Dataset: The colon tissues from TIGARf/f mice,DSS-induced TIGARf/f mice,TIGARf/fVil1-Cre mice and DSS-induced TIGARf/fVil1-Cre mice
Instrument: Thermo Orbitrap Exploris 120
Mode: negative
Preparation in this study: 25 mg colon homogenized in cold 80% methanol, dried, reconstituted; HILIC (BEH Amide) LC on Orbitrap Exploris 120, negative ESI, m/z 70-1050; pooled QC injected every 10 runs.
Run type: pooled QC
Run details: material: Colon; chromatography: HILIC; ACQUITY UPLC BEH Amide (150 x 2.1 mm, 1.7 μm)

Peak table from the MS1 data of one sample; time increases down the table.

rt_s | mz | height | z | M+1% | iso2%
274 | 498.990 | 2.3e4 | - | - | -
274 | 926.344 | 2.0e4 | - | - | -
274 | 838.006 | 1.2e5 | 1 | 59 | 56
274 | 695.333 | 4.1e4 | - | - | -
274 | 420.242 | 3.7e4 | 1 | 22 | -
274 | 695.999 | 3.7e4 | - | - | -
274 | 978.681 | 3.7e4 | 1 | 34 | 87
274 | 696.665 | 2.6e4 | - | - | -
274 | 834.677 | 2.4e4 | 3 | 89 | -
274 | 942.015 | 2.4e4 | 2 | 86 | -
274 | 871.344 | 2.3e4 | - | - | -
274 | 835.509 | 2.2e4 | - | - | -
274 | 499.656 | 2.2e4 | - | - | -
274 | 927.010 | 2.2e4 | - | - | -
274 | 977.350 | 1.9e4 | 1 | 49 | -
275 | 836.675 | 7.1e4 | 3 | 92 | -
275 | 694.667 | 4.6e4 | - | - | -
275 | 694.001 | 4.5e4 | - | - | -
275 | 980.013 | 3.9e4 | - | - | -
275 | 838.504 | 3.8e4 | 1 | 69 | 40
275 | 873.341 | 3.5e4 | - | - | -
275 | 872.675 | 3.4e4 | - | - | -
275 | 838.329 | 3.1e4 | 3 | 215 | -
275 | 840.668 | 3.0e4 | 3 | 112 | -
275 | 872.010 | 2.9e4 | - | - | -
275 | 981.344 | 2.9e4 | - | - | -
275 | 943.513 | 2.9e4 | 2 | 151 | -
275 | 945.509 | 2.6e4 | 2 | 148 | -
275 | 978.016 | 2.5e4 | 1 | 50 | -
275 | 785.004 | 2.3e4 | - | - | -
275 | 783.006 | 2.0e4 | 1 | 66 | -
275 | 697.331 | 2.0e4 | - | - | -
275 | 839.661 | 3.0e4 | 3 | 228 | -
275 | 875.337 | 2.2e4 | - | - | -
275 | 840.246 | 2.2e4 | 2 | 68 | -
275 | 839.249 | 2.1e4 | - | - | -
275 | 407.023 | 2.1e4 | - | - | -
276 | 449.024 | 6.4e4 | - | - | -
276 | 398.104 | 3.0e4 | - | - | -
276 | 457.097 | 3.6e4 | - | - | -
276 | 471.336 | 2.3e4 | - | - | -
276 | 572.546 | 2.2e4 | - | - | -
276 | 570.548 | 2.1e4 | - | - | -
276 | 518.606 | 2.2e4 | - | - | -
276 | 578.562 | 2.1e4 | - | - | -
278 | 495.273 | 6.6e4 | 1 | 26 | 5
278 | 398.231 | 3.1e4 | - | - | -
280 | 608.357 | 3.2e4 | 1 | 33 | -
280 | 568.268 | 2.1e4 | 1 | 34 | -
281 | 546.282 | 5.5e4 | 1 | 27 | -
281 | 544.267 | 2.4e4 | 1 | 30 | -
282 | 522.284 | 1.1e5 | 1 | 26 | -
282 | 425.123 | 2.0e4 | - | - | -
283 | 456.995 | 5.3e4 | - | - | -
283 | 498.355 | 4.5e4 | 1 | 31 | -
283 | 446.081 | 4.3e4 | 1 | 16 | 7
283 | 397.221 | 3.8e4 | - | - | -
283 | 411.317 | 3.7e4 | 1 | 11 | -
283 | 740.493 | 2.2e4 | 1 | 48 | 15
283 | 471.336 | 2.0e4 | 1 | 32 | 34
283 | 470.323 | 1.9e4 | - | - | -
284 | 559.346 | 3.0e4 | 1 | 26 | -
284 | 532.327 | 2.1e4 | 1 | 35 | 32
284 | 599.320 | 7.8e4 | 1 | 30 | 7
285 | 619.289 | 2.9e4 | 1 | 36 | -
285 | 553.307 | 3.9e4 | 1 | 31 | -
285 | 597.305 | 2.0e4 | 1 | 28 | -
288 | 571.289 | 4.1e4 | 1 | 24 | -
291 | 540.294 | 2.5e4 | 1 | 27 | -
293 | 538.998 | 4.9e4 | - | - | -
293 | 438.967 | 3.7e4 | - | - | -
294 | 393.962 | 2.0e4 | - | - | -
294 | 470.323 | 2.2e4 | - | - | -
295 | 615.315 | 4.3e4 | 1 | 30 | -
295 | 545.015 | 4.0e4 | 1 | 17 | -
295 | 465.987 | 2.5e4 | - | - | -
295 | 627.019 | 2.3e4 | 1 | 20 | -
296 | 463.012 | 9.3e4 | 1 | 15 | 3
296 | 621.001 | 3.0e4 | - | - | -
297 | 507.040 | 2.5e4 | 1 | 17 | -
298 | 425.036 | 3.0e4 | 1 | 14 | -
299 | 478.987 | 2.8e4 | 1 | 14 | -
300 | 493.024 | 2.7e4 | - | - | -
300 | 411.019 | 3.2e4 | - | - | -
301 | 425.066 | 7.4e4 | 1 | 12 | -
301 | 477.059 | 3.5e4 | 1 | 16 | -
301 | 629.037 | 3.3e4 | 1 | 20 | -
301 | 398.029 | 2.3e4 | - | - | -
301 | 635.053 | 2.3e4 | 1 | 26 | -
301 | 446.996 | 2.0e4 | - | - | -
301 | 501.052 | 9.7e4 | 1 | 16 | -
301 | 419.048 | 9.5e4 | 1 | 13 | -
301 | 583.055 | 6.2e4 | 1 | 18 | -
301 | 507.069 | 4.6e4 | 1 | 21 | -
301 | 599.028 | 4.4e4 | 1 | 21 | 14
301 | 613.065 | 3.9e4 | 1 | 21 | -
301 | 523.040 | 3.6e4 | 1 | 11 | 17
301 | 517.025 | 3.1e4 | 1 | 23 | 11
301 | 711.042 | 3.1e4 | 1 | 19 | 16
301 | 465.024 | 3.0e4 | 1 | 17 | -
301 | 441.039 | 2.6e4 | - | - | -
301 | 403.070 | 2.5e4 | 1 | 26 | -
301 | 577.038 | 2.3e4 | 1 | 23 | -
301 | 589.072 | 2.1e4 | 1 | 19 | 22
302 | 395.055 | 7.6e4 | 1 | 13 | -
302 | 695.068 | 2.5e4 | - | - | -
302 | 411.029 | 2.2e4 | - | - | -
302 | 487.012 | 2.2e4 | - | - | -
302 | 665.058 | 2.1e4 | 1 | 26 | -
302 | 471.041 | 7.5e4 | - | - | -
302 | 605.045 | 2.6e4 | - | - | -
302 | 435.013 | 2.3e4 | - | - | -
302 | 493.032 | 2.0e4 | - | - | -
302 | 553.044 | 3.5e4 | - | - | -
302 | 681.031 | 2.4e4 | - | - | -
303 | 569.017 | 2.8e4 | - | - | -
303 | 441.030 | 3.7e4 | 1 | 12 | -
303 | 405.002 | 3.1e4 | 1 | 16 | -
303 | 911.501 | 3.7e4 | 1 | 56 | 22
304 | 411.019 | 3.7e4 | 1 | 17 | -
304 | 417.037 | 2.0e4 | - | - | -
304 | 493.023 | 3.1e4 | 1 | 17 | -
304 | 508.997 | 2.1e4 | - | - | -
305 | 426.083 | 6.3e4 | 1 | 14 | -
308 | 438.967 | 2.0e4 | 1 | 18 | -
308 | 538.998 | 4.1e4 | - | - | -
308 | 621.000 | 2.3e4 | - | - | -
309 | 545.015 | 3.2e4 | - | - | -
309 | 469.029 | 2.1e4 | 1 | 16 | -
310 | 567.006 | 2.0e4 | - | - | -
311 | 620.162 | 3.4e4 | 1 | 26 | -
311 | 395.017 | 4.5e4 | 1 | 21 | -
311 | 442.039 | 2.9e4 | 1 | 24 | -
312 | 447.034 | 2.1e4 | - | - | -
312 | 884.618 | 2.2e4 | 1 | 48 | -
315 | 941.511 | 9.2e4 | 1 | 53 | 17
316 | 396.218 | 1.4e5 | - | - | -
316 | 480.984 | 2.7e4 | - | - | -
316 | 481.983 | 2.3e4 | - | - | -
316 | 393.151 | 2.0e4 | - | - | -
317 | 487.237 | 9.3e4 | 1 | 25 | -
317 | 485.003 | 3.0e4 | - | - | -
317 | 582.980 | 3.2e4 | 1 | 17 | -
317 | 421.948 | 2.0e4 | - | - | -
318 | 481.960 | 2.6e4 | - | - | -
318 | 405.974 | 2.1e4 | - | - | -
319 | 454.941 | 2.2e4 | - | - | -
319 | 740.493 | 3.0e4 | 1 | 41 | -
319 | 560.989 | 4.9e4 | - | - | -
320 | 478.986 | 1.1e5 | - | - | -
320 | 463.011 | 1.0e5 | - | - | -
320 | 398.981 | 2.4e4 | - | - | -
320 | 392.964 | 2.0e4 | - | - | -
320 | 698.900 | 2.3e4 | - | - | -
320 | 502.951 | 2.0e4 | - | - | -
321 | 642.992 | 3.3e4 | - | - | -
321 | 636.975 | 2.9e4 | - | - | -
322 | 456.995 | 4.8e4 | - | - | -
322 | 658.966 | 4.5e4 | - | - | -
322 | 740.969 | 2.3e4 | - | - | -
322 | 399.979 | 2.3e4 | - | - | -
322 | 652.949 | 2.0e4 | 1 | 26 | -
323 | 756.943 | 2.0e4 | - | - | -
323 | 497.957 | 2.4e4 | - | - | -
323 | 497.934 | 2.2e4 | - | - | -
323 | 576.963 | 4.8e4 | - | - | -
324 | 554.972 | 4.2e4 | 1 | 20 | 37
324 | 596.403 | 1.1e5 | 1 | 35 | 7
324 | 674.940 | 3.4e4 | - | - | -
324 | 780.903 | 2.4e4 | - | - | -
324 | 393.962 | 2.1e4 | - | - | -
324 | 796.878 | 2.1e4 | 1 | 38 | 61
327 | 822.570 | 9.0e4 | 1 | 42 | 13
328 | 504.332 | 6.5e4 | 1 | 28 | 36
332 | 622.915 | 2.9e4 | - | - | -
332 | 704.918 | 2.2e4 | - | - | -
333 | 392.080 | 1.5e5 | 1 | 15 | -
333 | 720.893 | 3.1e4 | - | - | -
333 | 410.093 | 3.1e4 | - | - | -
333 | 442.077 | 2.5e4 | - | - | -
333 | 730.500 | 1.6e5 | 1 | 44 | 41
333 | 638.889 | 4.1e4 | - | - | -
333 | 423.125 | 3.7e4 | - | - | -
333 | 540.912 | 2.6e4 | - | - | -
333 | 818.870 | 2.4e4 | - | - | -
333 | 657.837 | 2.3e4 | - | - | -
333 | 680.957 | 2.2e4 | - | - | -
333 | 474.940 | 2.1e4 | - | - | -
334 | 498.355 | 1.3e5 | 1 | 31 | -
334 | 736.866 | 5.1e4 | - | - | -
334 | 470.323 | 4.9e4 | - | - | -
334 | 556.886 | 4.7e4 | - | - | -
334 | 834.844 | 3.9e4 | - | - | -
334 | 425.306 | 3.2e4 | - | - | -
334 | 398.234 | 3.0e4 | - | - | -
334 | 656.862 | 3.0e4 | - | - | -
334 | 613.463 | 2.7e4 | 1 | 51 | -
334 | 458.908 | 2.2e4 | - | - | -
334 | 755.813 | 2.2e4 | - | - | -
334 | 572.918 | 2.0e4 | - | - | -
